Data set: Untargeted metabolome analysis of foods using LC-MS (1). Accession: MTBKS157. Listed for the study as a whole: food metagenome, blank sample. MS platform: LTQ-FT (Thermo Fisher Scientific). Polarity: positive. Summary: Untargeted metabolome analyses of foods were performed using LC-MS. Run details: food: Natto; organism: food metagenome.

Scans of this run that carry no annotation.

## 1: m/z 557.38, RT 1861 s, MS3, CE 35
226.1503 14
240.1677 8
241.1663 7
258.1270 10
305.2205 14
323.2900 22
327.1884 8
328.2244 21
345.2074 48
346.2726 7
355.2659 17
363.2278 7
424.3192 13
442.2291 8
443.3312 4
452.2799 93
453.2957 11
460.2774 100
461.2774 10
470.2612 27
539.3851 61
540.3975 14

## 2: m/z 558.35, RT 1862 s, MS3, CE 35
226.1257 10
241.1514 10
258.1496 9
306.2624 9
323.4449 11
324.3564 9
328.1484 12
329.2296 19
345.2219 34
346.2786 35
355.1472 12
356.1776 14
425.2755 18
443.2911 11
452.4543 34
453.2764 100
460.3207 46
461.3530 93
470.3604 11
471.3256 38
539.4269 13
540.3543 90

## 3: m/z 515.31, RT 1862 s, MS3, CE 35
199.9701 4
270.1371 5
316.1339 14
341.2856 29
351.1472 5
369.1422 26
384.2024 22
387.2308 26
395.1241 8
398.1110 4
402.3104 20
408.1483 13
426.2333 19
434.0781 6
444.2960 31
451.2466 41
452.3016 9
461.3210 5
469.2308 41
479.2239 45
497.3336 100
506.3842 6

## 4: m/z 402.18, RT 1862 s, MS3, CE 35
154.8441 4
200.1031 2
203.1138 2
256.0121 6
274.1485 25
331.1784 3
356.1731 9
366.4897 2
367.2097 11
374.2447 11
384.1366 100

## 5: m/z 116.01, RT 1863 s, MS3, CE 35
69.8770 100

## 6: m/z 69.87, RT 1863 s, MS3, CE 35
69.2345 100

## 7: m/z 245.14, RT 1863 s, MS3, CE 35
69.9587 9
102.1155 4
116.0183 21
129.7673 3
147.9988 100
199.1027 15
209.2585 4
227.1012 89

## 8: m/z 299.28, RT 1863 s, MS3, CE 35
185.5883 6
186.2078 20
212.1173 7
221.9895 2
240.0225 3
264.2096 6
281.1101 100
282.1764 85

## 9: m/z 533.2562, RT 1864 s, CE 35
315.1830 17
316.1431 8
334.2221 11
356.2258 5
366.3109 3
367.2397 4
374.1458 3
384.1279 42
387.3114 4
402.2318 66
405.2340 14
462.2980 3
479.2062 6
497.2218 9
515.2917 100

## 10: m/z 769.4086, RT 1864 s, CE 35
557.3721 100
558.3081 70
664.3464 2
665.4647 2

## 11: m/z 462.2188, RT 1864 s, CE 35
159.0155 48
187.0231 16
199.0348 8
217.0196 9
227.0177 20
228.1224 3
235.0338 12
246.1751 5
261.1824 3
303.2783 3
313.1249 16
318.2430 10
331.0918 100
342.1429 23
343.3053 3
398.1235 3
416.0906 4
426.2644 19
443.2767 72
444.2304 90
450.4356 5
453.3491 4

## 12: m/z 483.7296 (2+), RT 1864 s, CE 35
199.1120 6
227.1069 16
270.1655 4
271.2386 3
284.2228 2
285.1510 3
370.7660 35
417.2711 2
448.3084 3
466.2389 3
474.9104 2
740.3444 100
741.4418 6

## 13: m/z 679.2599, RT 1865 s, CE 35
247.1466 14
314.2086 6
332.1430 10
348.2847 11
371.2517 4
389.2578 4
397.1769 11
398.1796 6
415.2000 41
432.3834 12
433.2129 70
460.5178 5
463.3127 7
512.2735 13
514.2427 3
530.3378 16
548.2845 10
625.2052 5
635.3961 5
643.2390 20
660.4262 11
661.2974 100

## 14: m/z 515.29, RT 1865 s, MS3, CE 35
243.0666 4
298.1991 5
316.2194 15
341.1973 29
351.2297 4
369.2156 38
380.4597 5
383.3664 6
384.2068 17
387.2349 40
395.0971 7
402.2826 26
408.3126 13
426.2991 22
434.2250 6
444.2771 26
451.3304 62
452.3171 11
461.4839 7
469.3002 49
479.2487 58
497.3051 100

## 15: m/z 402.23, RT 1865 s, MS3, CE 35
200.0997 7
203.1917 3
256.0171 7
274.1917 26
313.1884 2
315.2468 3
327.0256 2
331.1709 7
356.2517 10
366.3746 4
367.1916 8
374.1352 11
384.1114 100

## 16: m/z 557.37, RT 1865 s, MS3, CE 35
226.0613 9
240.0887 5
240.9993 5
258.1623 7
305.1889 10
323.1887 20
327.2808 4
328.2692 20
345.2058 48
346.2684 7
355.2638 22
363.2654 5
424.2752 14
442.2656 7
443.3676 8
452.2884 100
453.4209 16
460.2821 99
461.3267 13
470.3531 31
539.3386 67
540.3679 14

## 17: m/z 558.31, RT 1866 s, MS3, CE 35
226.1192 12
227.0516 9
240.1443 11
241.1477 14
258.0015 12
323.1942 18
324.2230 13
328.0832 26
345.2208 36
346.2841 29
356.2817 14
425.2463 11
442.2908 10
443.3094 15
452.2822 68
453.2810 100
460.2281 74
461.3698 80
470.3506 16
471.3095 29
539.3500 28
540.3745 68

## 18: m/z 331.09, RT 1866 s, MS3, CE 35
116.9978 2
145.0574 16
159.0978 44
173.0958 3
187.0857 9
201.0260 2
224.0563 2
242.1610 15
244.0388 9
256.0555 3
285.0830 7
286.2016 8
287.1926 3
303.1778 12
313.2361 100

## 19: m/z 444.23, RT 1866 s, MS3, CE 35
201.0720 8
217.0341 18
218.1396 6
226.2726 3
227.1909 6
244.1598 3
267.2765 5
313.1731 7
329.4076 6
331.3375 9
339.0887 3
341.9173 4
343.0976 7
359.0988 4
380.3800 3
381.0917 3
398.3312 51
408.1845 21
409.2155 4
416.2169 10
426.2251 100
436.4977 3

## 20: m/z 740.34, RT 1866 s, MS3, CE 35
306.3016 3
332.2376 6
352.0080 3
403.2524 14
421.3287 11
472.4398 3
490.2798 6
492.1440 3
500.4654 3
510.2991 6
518.2598 37
528.3052 21
536.3111 39
571.2418 2
579.3255 3
589.2520 26
597.3702 19
607.3086 39
625.3448 27
643.3302 6
704.4695 10
722.3230 100

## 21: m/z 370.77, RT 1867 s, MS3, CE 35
116.0411 3
133.9691 4
140.9895 9
159.1106 2
187.1147 2
205.2261 13
211.1034 6
234.1585 2
259.7186 3
266.1240 3
268.6662 23
281.2877 3
290.1875 10
292.3652 3
302.2170 12
304.2014 96
313.2098 19
320.1000 11
350.2660 6
352.4868 4
361.7751 100
362.4242 7

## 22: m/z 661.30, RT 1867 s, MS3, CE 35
247.1224 9
365.2239 6
444.6520 8
445.4160 11
466.6796 14
476.2966 5
494.2198 14
512.4134 36
514.2704 5
530.4587 9
536.1080 4
542.4672 4
560.2231 8
567.4783 4
581.3654 5
600.3254 6
615.4930 3
617.1699 18
618.2350 6
625.3355 35
643.3705 100
644.2620 5

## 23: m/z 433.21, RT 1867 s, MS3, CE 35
202.9004 15
216.9364 3
285.9766 7
296.1957 2
314.1712 10
318.4039 2
332.1745 31
371.1582 6
372.1503 12
387.0835 5
389.2785 19
397.4774 7
415.2754 100
416.4279 7

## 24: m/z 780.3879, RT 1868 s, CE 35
225.0824 2
243.1767 4
332.2943 3
419.3891 7
437.2489 100
536.4111 4
675.4139 10
744.4656 10
762.3750 33

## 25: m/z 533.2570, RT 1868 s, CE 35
274.1656 4
302.2617 2
315.1297 29
316.2103 9
334.1654 13
356.1776 6
366.3549 3
367.2103 10
369.1701 2
374.1669 4
384.0958 54
387.2893 5
402.1863 98
405.2024 21
410.1227 3
451.4109 3
462.3168 2
479.1924 10
480.1141 2
497.2350 11
514.8467 30
515.4510 100

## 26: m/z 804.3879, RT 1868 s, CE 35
244.2091 6
286.1156 2
315.1825 3
354.1781 3
372.2246 4
462.2958 10
472.1606 2
498.2468 2
515.2836 3
516.2750 7
533.3209 7
541.3871 2
543.2065 11
544.2953 10
558.2659 25
561.2783 100
633.4058 4
658.4076 5
785.4970 3
786.4308 12
787.4591 7

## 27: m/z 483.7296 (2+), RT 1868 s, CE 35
199.1842 6
227.0824 15
270.3004 6
271.2459 6
284.3599 6
285.2139 6
317.1371 3
318.2411 3
370.7324 39
448.1436 5
465.3214 5
466.2857 3
474.5286 3
611.7187 5
740.3713 100
741.3395 5

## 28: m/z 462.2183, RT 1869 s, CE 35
159.0575 29
186.9690 11
199.0871 8
217.0980 11
227.1004 25
228.1595 3
235.2067 20
246.1821 3
296.2247 6
300.0006 4
313.1998 9
318.2619 8
331.1047 61
342.1877 21
343.3176 5
398.1970 3
408.1729 2
416.2569 4
426.1713 13
443.2507 100
444.2863 71
452.3734 6

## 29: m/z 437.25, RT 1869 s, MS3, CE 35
137.9503 3
180.0156 4
195.0168 3
207.9739 2
225.1258 84
243.0867 100
322.2498 2
332.3076 27
340.2220 14
350.1931 22
401.5681 5
419.3038 84

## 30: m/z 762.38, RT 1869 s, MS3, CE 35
225.1523 4
332.3533 2
419.3184 64
437.2275 71
531.0704 3
558.0508 2
639.5233 3
657.4464 4
675.5065 3
718.5366 9
726.2646 8
727.2247 2
734.5165 10
744.3430 100
745.1836 2

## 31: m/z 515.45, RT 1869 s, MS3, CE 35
211.9661 10
243.1390 11
297.7997 6
316.1507 27
341.2961 31
351.3465 6
369.2708 52
377.1512 10
383.1964 10
384.1425 36
387.2464 54
402.2172 21
408.1923 13
426.1447 19
434.1149 22
444.2552 51
451.3058 74
454.1822 7
461.5683 6
469.4093 46
479.2319 74
497.2601 100

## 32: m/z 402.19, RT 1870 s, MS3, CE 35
154.8052 3
200.0730 3
203.1163 5
243.9225 4
255.9854 6
274.2248 19
331.3067 4
356.1444 10
366.2251 3
367.0836 9
374.1882 12
384.1635 100

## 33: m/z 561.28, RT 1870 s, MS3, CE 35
187.1235 9
286.1577 17
297.2511 4
315.1027 33
334.1502 4
358.0814 14
393.1866 6
395.9492 4
405.2220 7
416.2630 6
427.1260 8
433.1758 11
450.3313 5
462.1464 35
472.4113 5
498.2800 19
515.3566 21
516.3358 20
526.2180 33
533.3725 43
543.2975 100
544.2487 73

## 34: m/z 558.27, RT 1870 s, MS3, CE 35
227.2561 3
244.1849 100
245.7606 9
315.3540 12
323.1684 3
337.3624 3
354.4282 3
355.2695 10
372.2566 23
395.1740 4
540.2698 4
541.2856 5

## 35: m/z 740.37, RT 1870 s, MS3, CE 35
306.2212 3
332.1365 4
333.2856 3
350.2983 5
352.1843 3
403.2618 10
421.3334 17
439.0815 5
472.3250 5
510.3636 5
518.2814 36
528.2371 36
536.3705 56
579.3038 3
589.3601 37
590.4777 3
597.3295 19
607.3538 37
625.3878 33
643.1939 3
704.3689 5
722.3839 100

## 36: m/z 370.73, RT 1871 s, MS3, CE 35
158.9552 2
167.2587 5
168.0328 4
187.0618 12
205.1107 7
268.6133 43
290.4223 14
304.2344 97
309.1227 4
313.1144 11
320.3156 12
326.1684 14
332.1814 9
350.2348 17
351.0676 9
352.7946 7
361.7182 100

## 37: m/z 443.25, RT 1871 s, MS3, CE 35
143.8492 3
199.0067 13
203.1150 5
217.0901 100
225.2584 3
226.9502 5
326.0605 3
330.4882 2
342.1108 60
343.8875 2
380.8737 3
407.3889 13
408.1880 7
416.4948 8
425.3183 48
426.0972 6

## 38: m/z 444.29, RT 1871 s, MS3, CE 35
196.3207 4
201.0987 4
217.1085 30
217.9975 30
228.0007 4
256.8918 6
258.4619 4
279.4100 8
284.9165 3
300.0866 19
312.9211 23
327.2648 5
331.1076 22
343.3110 16
354.6465 4
355.3549 4
398.3376 47
408.3769 22
409.2318 13
416.3577 16
426.2279 100
435.2499 8

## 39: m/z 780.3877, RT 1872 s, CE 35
225.0983 3
243.1570 4
332.2585 4
419.3091 7
437.2668 100
536.4049 3
675.4006 9
744.4483 11
762.4021 36

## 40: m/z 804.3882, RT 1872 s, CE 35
244.2314 9
315.0905 6
372.1598 5
433.2661 6
462.2408 10
498.2352 4
516.2723 9
525.4400 3
526.3128 4
533.3517 13
543.3075 16
544.2846 16
558.2762 24
561.2681 100
633.2772 7
634.3919 5
642.3541 6
657.6205 3
658.3762 4
785.4066 10
786.4089 21
787.3969 6

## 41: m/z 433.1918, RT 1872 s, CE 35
201.0314 3
229.0921 3
247.1648 26
251.1417 3
284.1227 2
301.1059 2
302.1397 12
369.1978 11
387.1590 3
397.0871 44
414.2780 19
415.2029 100
423.8220 5

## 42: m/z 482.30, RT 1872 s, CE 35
187.1776 3
269.1550 4
270.2733 37
284.1472 100
296.1147 9
299.1923 8
300.0617 3
301.1985 3
317.2187 40
395.2495 4
401.1317 5
418.4201 2
419.2031 5
429.2446 3
437.2733 7
446.4162 7
447.3067 34
459.4109 4
464.2414 16
465.2123 32
473.3073 9
475.8519 3

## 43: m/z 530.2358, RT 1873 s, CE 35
213.1278 6
230.1089 100
253.2705 3
270.2660 2
284.0719 4
301.1264 6
382.2794 2
398.1462 2
399.3253 4
400.3353 5
417.2855 12
494.8953 3
511.4466 3
512.4161 9
513.3677 20
520.7909 4
521.5349 3

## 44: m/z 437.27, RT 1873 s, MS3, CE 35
138.0061 3
207.1943 4
225.1200 78
243.0907 100
322.3378 2
332.2318 30
340.2133 13
350.1759 18
419.3461 97

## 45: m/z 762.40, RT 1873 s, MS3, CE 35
225.1406 4
244.9607 4
308.3935 3
322.3613 4
344.1372 4
374.1462 4
374.7568 4
400.2945 4
401.4060 7
419.2531 99
437.2806 60
489.1602 4
518.2738 5
536.2895 12
583.5136 7
629.4826 7
652.8641 10
657.3486 9
718.2675 14
726.4356 8
734.3792 6
744.3896 100

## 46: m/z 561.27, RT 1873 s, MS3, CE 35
258.2259 8
286.2221 21
297.2599 13
315.1833 34
358.0280 14
375.4257 21
393.1740 20
405.2899 13
417.1130 7
433.2260 22
444.4460 11
445.3083 11
462.0977 33
472.1932 13
473.3901 15
498.4094 10
515.0749 29
516.1904 41
526.2523 18
533.3112 47
543.2811 92
544.2033 100

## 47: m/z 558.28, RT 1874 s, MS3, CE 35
204.2206 2
226.0818 5
227.3190 3
244.2235 100
315.2283 3
355.1592 5
359.3778 6
372.1826 17
412.2265 5
439.4933 6
541.3772 9

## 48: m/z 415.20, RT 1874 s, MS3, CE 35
201.1400 3
228.9624 3
247.1316 24
284.0612 3
302.3112 4
330.9210 6
351.1250 3
369.2200 25
379.1087 3
386.2871 2
387.3210 4
397.1615 100
398.3307 3

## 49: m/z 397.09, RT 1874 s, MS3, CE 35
154.8535 2
171.0947 4
182.9025 4
199.0947 6
201.0745 18
215.1560 2
225.1044 4
229.0232 13
266.1943 4
323.2974 6
340.3643 3
351.1629 89
352.1666 8
369.2480 100
379.0983 49

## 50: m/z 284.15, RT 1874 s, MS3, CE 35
125.9373 6
187.0874 100
195.0141 21

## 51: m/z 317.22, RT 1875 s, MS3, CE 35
133.0388 7
185.0190 24
198.7673 10
203.2127 39
230.1183 86
272.1805 14
281.1206 22
289.3129 21
299.1558 95
300.1143 100

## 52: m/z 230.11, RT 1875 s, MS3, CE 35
69.9839 8
115.8833 6
132.9977 42
212.0319 14
213.0641 100

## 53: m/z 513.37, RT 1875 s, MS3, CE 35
156.0419 2
201.6925 7
213.0355 8
227.1289 3
230.1214 100
253.2172 4
284.4399 2
301.1346 43
353.4066 5
364.2591 16
381.2736 97
468.4056 5
478.2680 10
479.0475 27
484.9605 3
495.1984 11
496.2385 99

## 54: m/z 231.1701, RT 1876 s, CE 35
71.9439 41
85.9769 7
132.0480 54
185.0893 100
203.0479 4
213.0654 64

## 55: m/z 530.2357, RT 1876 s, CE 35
213.0778 5
230.0730 100
301.1196 7
399.2742 3
400.4166 3
417.3996 5
511.6046 3
512.5987 6
513.3049 16
520.6034 4
521.5021 2

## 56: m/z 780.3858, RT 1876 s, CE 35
225.1492 2
243.1584 5
419.3378 7
437.3373 100
536.3653 3
637.4559 2
675.4861 10
744.3629 8
762.4134 37

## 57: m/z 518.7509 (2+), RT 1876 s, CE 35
200.9385 5
344.2607 100
377.1743 5
387.1393 4
400.9606 11
409.8509 71
418.8816 7
482.2648 6
500.2362 34
500.9601 75
505.3807 5
510.0405 21
620.3937 17
660.2678 6
686.4147 3
749.4473 8
836.4583 45
837.4734 6
904.3916 12
905.4534 5
923.5292 13
924.4584 3

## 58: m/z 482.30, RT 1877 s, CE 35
187.0181 3
270.1836 35
284.2149 100
296.1815 3
317.1475 8
358.8831 4
446.7299 4
447.3694 5
464.3282 8
465.3705 7
472.6964 2
473.7896 2

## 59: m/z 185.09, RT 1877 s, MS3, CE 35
71.8802 9
85.9872 100
114.0022 9
156.5236 5
157.1531 3

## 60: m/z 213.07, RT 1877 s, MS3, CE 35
185.0578 100
